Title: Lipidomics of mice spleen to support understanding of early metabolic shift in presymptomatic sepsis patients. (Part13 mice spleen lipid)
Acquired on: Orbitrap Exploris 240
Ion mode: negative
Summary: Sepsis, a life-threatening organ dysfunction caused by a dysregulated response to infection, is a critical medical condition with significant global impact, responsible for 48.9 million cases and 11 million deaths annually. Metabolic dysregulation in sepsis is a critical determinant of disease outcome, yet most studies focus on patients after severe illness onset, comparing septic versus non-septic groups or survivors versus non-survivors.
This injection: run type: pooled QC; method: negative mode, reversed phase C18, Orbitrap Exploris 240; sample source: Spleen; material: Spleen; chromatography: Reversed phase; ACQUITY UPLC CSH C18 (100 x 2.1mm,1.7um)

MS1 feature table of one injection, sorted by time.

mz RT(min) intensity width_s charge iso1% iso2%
343.227 1.06 4.0e5 3 - - -
656.318 1.06 3.7e5 4 - - -
555.027 1.06 2.9e5 3 - - -
876.083 1.06 2.8e5 3 - - -
536.947 1.06 2.8e5 6 - - -
478.972 1.06 2.0e5 3 - - -
528.309 1.06 2.0e5 3 - - -
203.087 1.07 1.0e6 4 - - -
801.138 1.07 8.0e5 3 1 68 -
816.041 1.07 5.9e5 3 1 56 58
449.043 1.07 5.2e5 3 1 49 -
754.093 1.07 5.1e5 3 - - -
452.072 1.07 4.5e5 3 - - -
906.090 1.07 3.9e5 4 - - -
521.081 1.07 3.7e5 3 - - -
317.037 1.07 3.4e5 3 - - -
479.047 1.07 3.4e5 4 - - -
573.033 1.07 3.4e5 5 - - -
671.099 1.07 3.1e5 3 - - -
375.025 1.07 2.1e5 3 - - -
591.957 1.07 2.0e5 3 - - -
201.071 1.07 2.0e5 5 - - -
864.089 1.08 9.7e5 4 1 72 -
845.165 1.08 8.9e5 3 1 71 59
530.024 1.08 8.2e5 5 1 43 -
614.346 1.08 4.5e5 3 - - -
475.071 1.08 4.4e5 5 - - -
477.068 1.08 3.5e5 5 - - -
345.032 1.08 3.4e5 3 - - -
632.318 1.08 2.9e5 4 - - -
431.032 1.08 2.8e5 3 - - -
203.074 1.08 2.6e5 5 - - -
357.013 1.08 2.5e5 4 - - -
874.115 1.08 1.9e5 3 - - -
552.273 1.09 1.6e6 3 1 26 -
582.002 1.09 1.1e6 5 1 49 37
571.973 1.09 1.0e6 5 1 51 49
553.049 1.09 8.2e5 4 1 36 23
519.995 1.09 7.8e5 5 - - -
814.060 1.09 7.7e5 4 1 65 -
470.020 1.09 6.2e5 3 1 37 -
547.073 1.09 5.1e5 5 1 47 -
694.288 1.09 4.1e5 3 - - -
784.994 1.09 3.7e5 3 - - -
546.073 1.09 2.9e5 4 - - -
568.265 1.09 2.6e5 3 - - -
516.025 1.09 2.4e5 3 - - -
441.221 1.09 2.3e5 3 - - -
227.496 1.09 1.9e5 4 - - -
339.200 1.10 7.2e5 6 1 28 -
544.997 1.10 5.3e5 6 1 37 -
221.155 1.10 3.7e5 3 - - -
600.007 1.10 3.2e5 5 1 59 -
519.078 1.10 3.1e5 5 - - -
624.049 1.10 2.1e5 3 - - -
549.010 1.10 1.9e5 5 - - -
319.228 1.11 1.6e6 4 1 23 -
535.019 1.11 1.4e6 6 1 33 19
419.050 1.11 9.8e5 3 1 27 16
515.957 1.11 7.7e5 6 1 34 -
860.066 1.11 3.0e5 3 - - -
534.969 1.11 2.9e5 6 - - -
850.038 1.11 2.9e5 3 1 48 -
630.236 1.11 2.5e5 4 - - -
571.054 1.11 2.4e5 6 - - -
543.915 1.12 2.8e5 3 1 22 67
562.012 1.13 8.1e5 5 - - -
476.278 1.13 7.4e5 3 1 28 -
526.293 1.13 6.0e5 3 1 37 -
533.058 1.14 9.0e5 7 1 42 24
551.983 1.14 7.6e5 7 1 42 60
564.010 1.14 2.2e5 5 - - -
373.953 1.15 1.9e5 17 - - -
609.038 1.17 1.5e6 3 1 43 30
617.934 1.17 4.1e5 3 1 41 89
627.963 1.17 3.0e5 5 1 37 57
590.346 1.19 6.0e5 4 1 36 7
551.051 1.19 3.0e5 3 1 33 -
554.289 1.19 2.9e5 3 1 31 -
297.047 1.22 5.6e5 4 - - -
607.077 1.23 6.3e5 6 1 46 34
207.837 1.23 3.2e5 13 - - -
626.002 1.24 6.1e5 5 1 51 64
636.031 1.24 4.5e5 5 1 58 35
526.294 1.24 2.0e5 3 1 33 -
502.294 1.24 2.0e5 4 - - -
518.004 1.26 1.0e6 3 1 33 -
497.946 1.26 7.9e5 3 1 35 79
283.031 1.26 5.1e5 3 - - -
563.033 1.27 7.4e5 5 1 42 -
571.929 1.27 3.6e5 3 1 41 68
215.868 1.27 2.5e5 18 - - -
210.950 1.28 8.2e5 18 - - -
205.840 1.28 3.1e5 14 - - -
341.049 1.28 3.1e5 17 1 16 -
473.282 1.30 8.7e5 5 1 31 6
221.842 1.30 4.1e5 16 - - -
219.845 1.31 5.9e5 17 - - -
616.362 1.31 5.3e5 4 1 30 -
256.955 1.32 7.1e5 18 - - -
489.259 1.33 2.5e5 3 1 43 -
299.002 1.33 2.3e5 18 - - -
499.072 1.35 1.8e6 3 1 47 52
463.095 1.35 1.4e6 3 1 41 18
980.108 1.35 1.0e6 3 1 93 78
417.135 1.35 9.7e5 3 1 25 -
597.988 1.35 9.0e5 3 1 38 43
591.955 1.35 7.0e5 4 1 33 17
509.100 1.35 6.1e5 3 - - -
904.110 1.35 5.2e5 3 1 84 82
436.060 1.35 5.1e5 3 1 27 41
818.179 1.35 4.8e5 3 1 60 38
670.288 1.35 4.0e5 3 1 31 -
426.031 1.35 3.9e5 4 1 29 68
551.069 1.35 3.9e5 3 1 42 -
493.242 1.35 3.9e5 18 - - -
526.090 1.35 3.7e5 3 - - -
653.083 1.35 3.1e5 3 1 48 34
507.061 1.35 2.8e5 4 1 33 -
549.988 1.35 2.8e5 3 - - -
446.088 1.35 2.8e5 3 - - -
480.309 1.35 2.5e5 5 - - -
595.990 1.35 2.5e5 3 - - -
511.098 1.35 2.3e5 3 - - -
563.068 1.35 2.2e5 3 1 49 -
582.000 1.35 2.2e5 5 1 46 58
610.966 1.35 2.0e5 3 - - -
608.318 1.36 4.2e5 4 1 33 -
221.025 1.36 3.6e5 18 - - -
299.043 1.36 3.5e5 7 - - -
571.972 1.36 2.9e5 5 1 29 57
592.292 1.36 1.9e5 3 - - -
511.962 1.37 1.7e6 6 1 36 75
528.309 1.37 1.1e6 3 1 35 -
515.956 1.37 4.4e5 5 1 30 12
828.113 1.37 2.4e5 4 1 71 72
423.074 1.37 1.9e5 4 1 37 45
571.929 1.38 1.5e6 3 1 45 84
575.923 1.38 3.9e5 3 - - -
483.040 1.39 2.2e5 3 - - -
641.969 1.39 2.1e5 3 - - -
963.099 1.40 6.8e5 3 - - -
298.047 1.40 6.5e5 7 - - -
452.278 1.41 1.7e6 4 1 28 -
600.008 1.41 1.4e6 8 1 34 -
645.992 1.41 1.2e6 7 1 52 -
1017.122 1.41 6.9e5 6 1 60 -
621.091 1.41 6.6e5 7 1 61 32
226.007 1.41 5.6e5 3 - - -
604.043 1.41 5.2e5 8 - - -
595.015 1.41 3.9e5 7 - - -
227.005 1.41 2.8e5 5 - - -
431.032 1.41 2.4e5 3 - - -
203.087 1.42 1.1e6 5 - - -
627.067 1.42 9.7e5 5 1 49 56
487.112 1.42 8.5e5 4 1 50 17
974.155 1.42 6.5e5 5 1 82 -
549.091 1.42 6.3e5 5 1 39 83
645.073 1.42 4.8e5 7 1 55 -
544.038 1.42 4.3e5 4 - - -
203.074 1.42 4.2e5 4 - - -
561.040 1.42 3.7e5 4 1 39 -
674.026 1.42 3.3e5 5 - - -
201.071 1.42 3.1e5 3 - - -
1438.273 1.42 3.1e5 4 1 135 -
592.362 1.42 3.0e5 4 - - -
572.384 1.42 2.5e5 3 - - -
1020.159 1.42 2.0e5 4 - - -
607.007 1.42 1.9e5 5 - - -
497.093 1.44 1.4e6 4 1 33 46
507.121 1.44 1.1e6 3 1 48 17
599.983 1.44 7.0e5 3 - - -
445.084 1.44 6.8e5 3 - - -
501.068 1.44 6.5e5 3 - - -
526.090 1.44 4.5e5 4 1 47 -
593.097 1.44 4.0e5 7 - - -
491.090 1.44 4.0e5 3 - - -
419.050 1.44 3.7e5 3 - - -
533.117 1.44 3.4e5 4 - - -
620.093 1.44 3.0e5 6 - - -
622.958 1.44 2.8e5 7 - - -
486.115 1.44 2.6e5 3 - - -
1021.158 1.44 2.5e5 3 1 100 -
629.990 1.44 1.9e5 7 - - -
613.000 1.44 1.9e5 3 - - -
656.020 1.45 9.2e5 6 1 46 36
590.041 1.45 8.2e5 4 1 47 28
594.014 1.45 7.8e5 7 - - -
556.304 1.45 6.2e5 3 1 33 -
582.061 1.45 2.5e5 3 - - -
647.990 1.46 6.9e5 7 1 58 -
623.954 1.46 5.9e5 7 1 55 63
493.069 1.46 5.2e5 2 - - -
583.985 1.46 4.7e5 7 1 40 -
619.016 1.46 4.3e5 7 1 49 27
605.044 1.46 2.4e5 5 - - -
1010.131 1.46 2.3e5 4 - - -
663.997 1.46 2.2e5 7 1 49 -
545.039 1.46 2.2e5 4 - - -
589.979 1.47 1.8e6 7 1 36 -
